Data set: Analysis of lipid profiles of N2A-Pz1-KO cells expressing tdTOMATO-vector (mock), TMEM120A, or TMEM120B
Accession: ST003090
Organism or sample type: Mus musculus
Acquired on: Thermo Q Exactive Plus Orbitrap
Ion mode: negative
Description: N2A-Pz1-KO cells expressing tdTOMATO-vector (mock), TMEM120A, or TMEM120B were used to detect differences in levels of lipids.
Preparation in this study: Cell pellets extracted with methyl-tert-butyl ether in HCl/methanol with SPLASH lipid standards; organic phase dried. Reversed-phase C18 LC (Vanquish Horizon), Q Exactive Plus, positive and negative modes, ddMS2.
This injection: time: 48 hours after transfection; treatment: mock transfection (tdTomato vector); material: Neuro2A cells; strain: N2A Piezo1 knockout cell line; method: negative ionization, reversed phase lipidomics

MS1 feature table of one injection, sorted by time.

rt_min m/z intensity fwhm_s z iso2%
7.09 262.0381 5.7e4 18 - -
7.10 218.0064 1.5e5 10 - -
7.10 243.1602 1.1e5 61 - -
7.10 270.2075 5.6e4 16 1 -
7.10 220.9960 4.9e4 5 - -
7.11 315.2289 7.4e4 21 1 -
7.13 240.0594 1.2e5 8 - -
7.13 218.0318 9.2e4 2 - -
7.14 223.1340 6.7e4 42 - -
7.16 223.0284 1.5e5 7 - -
7.16 246.1792 4.8e4 13 - -
7.18 223.1341 1.2e5 14 1 -
7.18 287.1501 7.4e4 11 1 -
7.19 327.1814 7.6e4 62 - -
7.20 225.1497 1.4e5 13 - -
7.20 343.1762 5.4e4 55 - -
7.21 241.1446 1.1e5 12 - -
7.23 240.1324 9.9e4 13 - -
7.24 241.1446 1.1e5 2 - -
7.24 227.0541 9.4e4 46 - -
7.28 240.1324 7.6e4 10 - -
7.28 283.1916 7.3e4 15 1 -
7.32 594.9632 7.2e4 15 - -
7.39 294.1791 7.6e4 22 1 -
7.40 473.2182 1.4e5 11 - -
7.40 227.0541 9.8e4 9 - -
7.40 359.2915 9.4e4 11 1 -
7.42 293.1759 3.9e5 26 - -
7.42 422.3277 1.0e5 13 - -
7.44 263.1322 6.8e4 13 - -
7.49 243.1966 7.0e4 10 - -
7.54 218.0318 1.1e5 3 - -
7.54 243.1966 8.8e4 4 - -
7.54 644.9601 7.3e4 14 - -
7.55 293.1793 3.6e5 13 1 5
7.56 227.0541 1.1e5 14 - -
7.57 255.1966 1.2e5 76 - -
7.59 241.1446 1.8e5 37 - -
7.66 206.0071 1.2e5 40 - -
7.66 401.3020 2.7e5 13 1 -
7.66 239.1290 1.1e5 15 - -
7.67 446.2030 1.9e5 11 - -
7.68 421.1552 1.3e5 9 1 41
7.69 218.0318 1.3e5 3 - -
7.70 280.1668 6.5e4 10 - -
7.71 243.1965 9.5e4 16 - -
7.71 448.1741 9.1e4 12 - -
7.72 468.2472 9.4e4 20 1 -
7.73 213.1497 1.1e5 25 - -
7.73 226.1530 7.7e4 30 - -
7.74 201.0255 2.3e5 8 - -
7.74 243.0855 9.2e4 29 - -
7.74 259.1914 5.7e4 11 - -
7.75 232.9754 1.6e5 35 - -
7.77 291.0075 1.6e5 118 - -
7.77 283.1551 7.7e4 76 1 -
7.78 467.2438 2.7e5 22 - -
7.78 309.1529 6.1e4 18 - -
7.78 250.1530 4.8e4 6 - -
7.79 431.1840 6.6e4 13 - -
7.79 277.1478 5.8e4 19 - -
7.79 511.1568 1.3e5 15 - -
7.79 409.1664 9.8e4 15 1 -
7.80 350.1253 3.2e5 15 1 6
7.80 249.1496 2.0e5 14 - -
7.80 362.2910 1.7e5 17 1 -
7.81 429.1539 2.5e5 12 1 -
7.81 268.1468 1.5e5 12 - -
7.81 498.2834 1.2e5 9 1 -
7.81 553.2844 9.3e4 9 1 -
7.81 674.1847 8.2e4 11 1 -
7.81 531.3025 5.2e4 9 1 -
7.82 267.1514 1.5e5 13 - -
7.82 271.1913 1.2e5 12 - -
7.82 370.1759 5.2e4 9 - -
7.83 201.0255 2.3e5 36 - -
7.84 371.1723 1.0e5 10 - -
7.84 333.1352 8.7e4 9 - -
7.84 593.1598 7.9e4 13 - -
7.85 323.1064 8.3e4 14 - -
7.85 222.0772 7.7e4 34 - -
7.85 405.1427 7.0e4 11 - -
7.86 227.0540 1.6e5 13 - -
7.86 201.1497 7.8e4 33 - -
7.86 482.2542 7.7e4 6 - -
7.87 299.1487 1.1e5 15 - -
7.88 257.2121 7.6e4 9 - -
7.88 537.0162 5.5e4 41 - -
7.88 693.0332 4.7e4 15 - -
7.89 694.9578 9.4e4 15 - -
7.89 697.0269 8.8e4 13 - -
7.90 379.1559 1.5e5 12 1 -
7.90 699.0238 4.8e4 13 - -
7.91 314.0779 9.3e4 13 - -
7.91 367.2120 4.8e4 5 - -
7.92 225.1496 2.7e5 9 - -
7.92 313.2383 1.0e5 22 1 -
7.92 403.0000 4.8e4 17 - -
7.92 695.0299 1.1e5 13 - -
7.92 208.0979 1.1e5 17 - -
7.92 493.8919 8.6e4 22 - -
7.93 241.1810 1.2e5 62 - -
7.93 354.2648 7.6e4 20 - -
7.93 495.3800 6.7e4 9 - -
7.94 306.0264 7.8e4 20 - -
7.95 275.1685 1.9e5 8 - -
7.95 223.1339 7.8e4 15 1 -
7.96 324.1930 7.0e4 13 - -
7.96 315.0751 7.0e4 12 - -
7.98 323.1896 3.5e5 17 - -
7.98 373.0104 1.8e5 105 - -
7.99 239.0673 1.8e5 8 - -
7.99 551.0318 9.8e4 115 - -
7.99 470.2543 5.6e4 11 - -
7.99 462.8532 5.3e4 20 - -
8.00 255.1602 2.3e5 32 - -
8.00 495.8631 8.8e4 21 - -
8.01 498.2471 5.8e4 8 - -
8.02 280.9308 1.4e5 20 - -
8.02 282.9279 1.1e5 24 - -
8.02 433.8711 1.0e5 20 - -
8.03 321.1294 6.9e4 11 - -
8.03 403.1325 5.5e4 12 - -
8.04 491.8949 2.0e5 21 - -
8.04 234.1580 1.9e5 6 - -
8.04 489.8721 1.3e5 21 - -
8.04 552.9070 4.9e4 13 - -
8.04 489.8979 2.3e5 23 - -
8.04 466.8473 1.2e5 21 - -
8.04 204.0359 6.9e4 27 - -
8.04 543.2568 5.3e4 20 - -
8.05 455.0135 1.0e5 114 - -
8.05 476.8761 7.2e4 11 - -
8.05 391.1771 4.9e4 11 - -
8.06 320.9016 2.5e5 22 - -
8.06 239.1264 1.6e5 13 1 -
8.06 464.8502 1.3e5 16 - -
8.06 239.1653 1.1e5 27 1 -
8.06 474.8790 8.8e4 20 - -
8.06 347.1993 8.4e4 17 - -
8.06 371.2438 7.8e4 11 - -
8.06 322.8986 6.6e4 19 - -
8.06 388.0295 5.7e4 107 - -
8.06 550.9100 5.6e4 15 - -
8.06 338.1317 5.1e4 16 - -
8.07 239.0673 2.3e5 5 1 -
8.07 493.8661 1.8e5 21 1 -
8.07 411.2421 1.4e5 16 1 -
8.07 487.9009 1.2e5 20 - -
8.07 201.1132 6.6e4 17 - -
8.07 220.9906 6.3e4 40 - -
8.08 367.2165 2.5e5 16 - -
8.08 494.8856 1.5e5 22 - -
8.08 217.0347 1.5e5 27 - -
8.08 273.2071 9.2e4 13 - -
8.09 491.8691 2.2e5 22 - -
8.09 427.8799 1.5e5 19 - -
8.09 744.9541 8.6e4 10 - -
8.09 524.2991 6.3e4 11 - -
8.10 434.8647 2.3e5 23 - -
8.10 355.2125 1.1e5 14 - -
8.11 455.2414 1.2e5 7 1 -
8.11 472.8820 5.3e4 19 - -
8.11 316.9074 4.0e5 23 - -
8.12 383.1760 2.0e5 12 1 70
8.12 617.2734 1.1e5 15 1 -
8.12 455.2684 8.6e4 10 - -
8.12 468.8443 5.9e4 15 - -
8.14 450.3588 1.2e5 10 - -
8.14 357.1715 1.1e5 11 - -
8.14 364.1410 7.5e4 10 - -
8.14 277.1444 6.6e4 16 - -
8.15 361.1665 1.5e5 12 - -
8.15 261.0417 1.2e5 31 - -
8.17 569.2724 3.4e5 35 - -
8.17 285.2070 1.5e5 14 - -
8.17 215.1652 1.3e5 29 - -
8.17 323.1897 1.8e5 4 - -
8.17 518.2520 4.7e4 17 - -
8.18 239.0674 2.8e5 16 - -
8.18 277.1643 1.2e5 13 - -
8.18 593.2728 8.7e4 3 - -
8.18 319.1932 5.5e4 12 - -
8.18 368.1479 5.2e4 18 - -
8.18 337.2053 5.0e4 12 - -
8.19 346.2597 2.6e5 11 1 -
8.19 441.2526 2.4e5 11 - -
8.19 485.2788 1.3e5 9 1 -
8.19 323.1685 9.2e4 16 1 -
8.19 433.1403 7.6e4 8 - -
8.19 253.1447 5.1e4 13 - -
8.20 313.1755 1.3e5 7 - -
8.20 227.1654 1.0e5 98 - -
8.20 557.1779 1.0e5 9 1 -
8.20 398.2298 9.3e4 10 - -
8.20 396.1462 8.4e4 13 - -
8.20 339.1786 8.2e4 14 - -
8.20 387.3227 6.3e4 10 - -
8.20 363.2002 5.4e4 11 - -
8.21 217.0347 1.7e5 8 - -
8.21 422.2306 7.3e4 14 - -
8.22 529.3047 6.6e4 8 1 -
8.23 475.1747 1.4e5 13 1 -
8.23 417.1931 6.8e4 12 - -
8.24 234.1580 3.4e5 16 1 -
8.24 252.9979 5.4e4 5 - -
8.24 321.2104 2.9e5 12 1 -
8.24 258.1791 2.1e5 11 1 -
8.24 570.2764 9.7e4 30 - -
8.24 639.1807 5.0e4 9 - -
8.25 293.2122 3.4e5 15 - -
8.25 218.0311 3.2e5 5 - -
8.25 381.2046 1.6e5 16 - -
8.25 206.0070 9.5e4 79 - -
8.25 442.2561 5.3e4 10 - -
8.26 421.2264 1.7e5 13 - -
8.26 516.2341 1.0e5 18 1 -
8.26 224.0234 5.1e4 6 - -
8.27 313.1751 9.9e4 2 - -
8.30 481.2570 2.3e5 16 1 -
8.30 247.1703 1.0e5 12 - -
8.30 294.2154 7.9e4 13 - -
8.30 323.1898 2.0e5 7 - -
8.31 359.1838 1.1e5 14 - -
8.31 296.1039 8.4e4 7 - -
8.32 794.9522 6.2e4 10 - -
8.33 382.2083 5.9e4 11 - -
8.34 388.1552 2.0e5 12 1 -
8.34 557.2731 1.3e5 11 - -
8.35 243.1965 1.1e5 46 - -
8.35 476.2780 5.5e4 11 - -
8.36 217.0347 1.5e5 13 - -
8.36 315.2538 1.3e5 16 - -
8.36 321.2198 6.2e4 16 - -
8.38 232.9753 1.2e5 34 - -
8.39 360.2753 2.3e5 17 - -
8.42 241.1445 2.0e5 11 1 -
8.42 313.1808 7.0e4 14 - -
8.42 353.2332 5.5e4 9 - -
8.43 361.2787 4.9e4 15 - -
8.43 701.2930 2.4e5 16 1 -
8.43 644.2921 7.5e4 14 - -
8.44 432.3693 1.1e5 10 - -
8.44 267.1601 9.6e4 22 1 -
8.44 783.2972 8.9e4 13 1 -
8.44 349.2400 5.4e4 14 - -
8.46 643.2886 1.6e5 16 - -
8.46 429.3333 1.5e5 11 - -
8.46 319.2277 9.0e4 12 - -
8.46 550.3145 7.1e4 19 - -
8.47 403.3621 1.4e5 11 - -
8.47 590.2497 8.4e4 17 - -
8.48 469.2570 2.6e5 11 1 -
8.48 622.2975 5.3e4 13 - -
8.49 520.2677 4.0e5 18 1 6
8.49 337.1841 7.1e4 23 - -
8.49 307.1944 7.7e4 3 - -
8.49 542.2497 6.0e4 6 - -
8.49 677.2934 4.7e4 9 - -
8.50 271.1914 1.2e5 19 1 -
8.50 375.1822 1.2e5 12 - -
8.50 253.1419 5.6e4 17 - -
8.50 844.9505 5.2e4 11 - -
8.51 545.2709 1.5e5 15 - -
8.52 407.2202 3.1e5 16 1 -
8.52 327.1911 1.5e5 14 - -
8.52 239.1287 5.6e4 4 - -
8.52 587.3466 5.0e4 8 1 -
8.53 217.0347 1.5e5 4 - -
8.53 489.1902 1.4e5 13 - -
8.53 499.2943 1.3e5 11 - -
8.54 411.2420 4.0e5 12 - -
8.54 788.9770 8.1e4 12 - -
8.54 543.3203 6.2e4 11 1 -
8.54 583.2884 5.2e4 5 - -
8.55 295.1749 1.7e5 12 - -
8.55 690.3224 1.5e5 10 1 -
8.55 772.3265 7.2e4 8 - -
8.55 607.2884 5.5e4 18 - -
8.55 555.2727 1.6e5 11 1 -
8.55 456.2715 6.2e4 10 - -
8.55 239.1288 5.3e4 4 - -
8.56 201.0255 1.9e5 71 - -
8.56 512.2990 1.3e5 11 1 -
8.56 507.2725 9.7e4 16 - -
8.56 412.2454 9.1e4 10 - -
8.56 508.2677 7.6e4 20 - -
8.56 431.2087 6.4e4 16 - -
8.56 462.2048 6.1e4 12 1 -
8.56 588.3304 5.9e4 7 1 -
8.56 490.1937 4.9e4 6 - -
8.57 608.3176 4.0e5 11 1 -
8.57 792.4873 6.3e4 8 - -
8.57 531.2724 5.8e4 6 - -
8.57 383.1427 5.3e4 10 - -
8.58 229.1808 3.0e5 17 1 -
8.58 452.2780 1.1e5 10 1 -
8.58 502.2702 5.7e4 5 - -
8.58 291.1601 5.4e4 18 - -
8.59 571.1934 8.3e4 15 - -
8.60 408.1905 9.9e4 14 - -
8.60 287.2227 9.1e4 18 - -
8.61 455.2682 2.3e5 13 - -
8.62 410.1618 7.9e4 13 - -
8.62 529.3231 5.3e4 10 - -
8.62 275.1685 5.1e4 9 - -
8.62 239.1287 4.9e4 2 - -
8.62 818.5023 4.8e4 6 - -
8.63 267.1965 8.1e4 13 - -
8.63 309.2070 5.6e4 11 - -
8.63 327.2538 5.4e4 7 - -
8.64 241.1809 1.1e5 27 - -
8.65 338.2383 4.9e4 13 - -
8.66 572.2919 3.6e5 10 - -
8.66 448.2468 1.4e5 16 - -
8.66 346.2597 7.4e4 11 - -
8.67 645.3042 2.3e5 14 1 10
8.67 377.2307 1.6e5 10 1 -
8.67 395.2202 8.4e4 13 - -
8.68 339.2345 1.8e5 17 - -
8.68 573.2943 6.5e4 10 - -
8.68 351.2151 4.9e4 20 - -
8.69 600.3302 1.4e5 18 1 -
8.69 343.1701 6.5e4 9 - -
8.69 297.2345 6.3e4 8 - -
8.69 311.2590 6.2e4 8 - -
8.72 703.3085 9.7e4 13 - -
8.72 248.0799 5.2e4 10 - -
8.73 338.2085 1.5e5 3 - -
8.73 554.2736 6.3e4 5 - -
8.73 426.1896 5.1e4 13 - -
8.74 520.3850 1.5e5 11 1 -
8.74 576.3303 1.2e5 18 - -
8.74 628.3467 1.1e5 8 1 -
8.75 457.2357 3.6e5 15 1 -
8.75 547.2865 1.4e5 15 1 -
8.76 481.2358 1.1e5 14 - -
8.76 717.3410 7.3e4 21 - -
8.77 285.2070 2.6e5 13 - -
8.77 241.1445 1.6e5 9 1 -
8.77 478.2937 1.4e5 17 1 -
8.77 497.2711 1.3e5 13 - -
8.77 592.2652 6.7e4 20 - -
8.78 433.2358 2.2e5 15 - -
8.78 490.3747 1.2e5 8 - -
8.78 798.3417 9.4e4 18 1 -
8.78 662.2682 7.8e4 9 1 -
8.78 581.2688 7.0e4 11 - -
8.78 1045.6493 6.1e4 9 1 -
8.79 538.3144 2.1e5 22 - -
8.79 264.0336 6.8e4 19 - -
8.79 253.2173 5.4e4 6 - -
8.81 384.1427 1.7e5 16 1 -
8.81 286.2104 7.3e4 8 - -
8.81 434.2392 6.4e4 11 - -
8.81 375.2365 5.4e4 17 - -
8.81 620.3182 5.3e4 13 - -
8.81 526.2783 3.4e5 25 1 21
8.81 580.2654 2.3e5 17 - -
8.81 716.3376 1.9e5 20 - -
8.81 209.9902 5.3e4 32 - -
8.81 608.2813 4.7e4 9 - -
8.82 368.1477 2.1e5 15 1 -
8.82 304.2031 1.7e5 11 - -
8.82 238.0373 9.6e4 17 - -
8.82 539.3179 6.1e4 17 - -
8.82 307.0412 5.8e4 8 - -
8.82 655.3071 4.8e4 7 - -
8.83 604.3487 1.3e5 16 1 -
8.83 462.2623 5.6e4 14 - -
8.83 645.3885 5.4e4 13 - -
8.83 222.1580 4.7e4 7 - -
8.84 517.3353 1.0e5 16 - -
8.85 623.3103 1.5e5 14 1 -
8.85 614.3463 8.2e4 19 - -
8.85 762.3163 5.1e4 8 - -
8.86 609.3045 1.0e5 15 - -
8.86 533.2879 6.0e4 5 - -
8.86 339.1394 5.2e4 10 - -
8.86 476.2684 5.2e4 16 - -
8.86 253.2172 4.7e4 26 - -
8.87 221.1546 2.6e5 11 - -
8.87 383.1689 6.4e4 9 - -
8.87 220.0267 2.0e5 25 - -
8.87 601.3620 9.3e4 8 - -
8.87 615.2721 7.8e4 13 - -
8.87 482.2541 7.8e4 9 - -
8.87 301.2383 5.1e4 18 - -
8.88 943.5835 1.4e5 5 1 -
8.88 761.3129 1.1e5 10 - -
8.88 278.1477 9.8e4 5 - -
8.88 556.2655 8.9e4 13 1 -
8.88 708.2725 5.4e4 8 - -
8.88 704.3119 4.9e4 9 - -
8.89 513.3098 1.6e5 13 1 -
8.89 626.2686 1.3e5 9 - -
8.89 518.2496 7.2e4 17 - -
8.89 594.2811 6.8e4 6 - -
8.90 614.2687 2.5e5 15 - -
8.90 309.1454 1.2e5 12 1 -
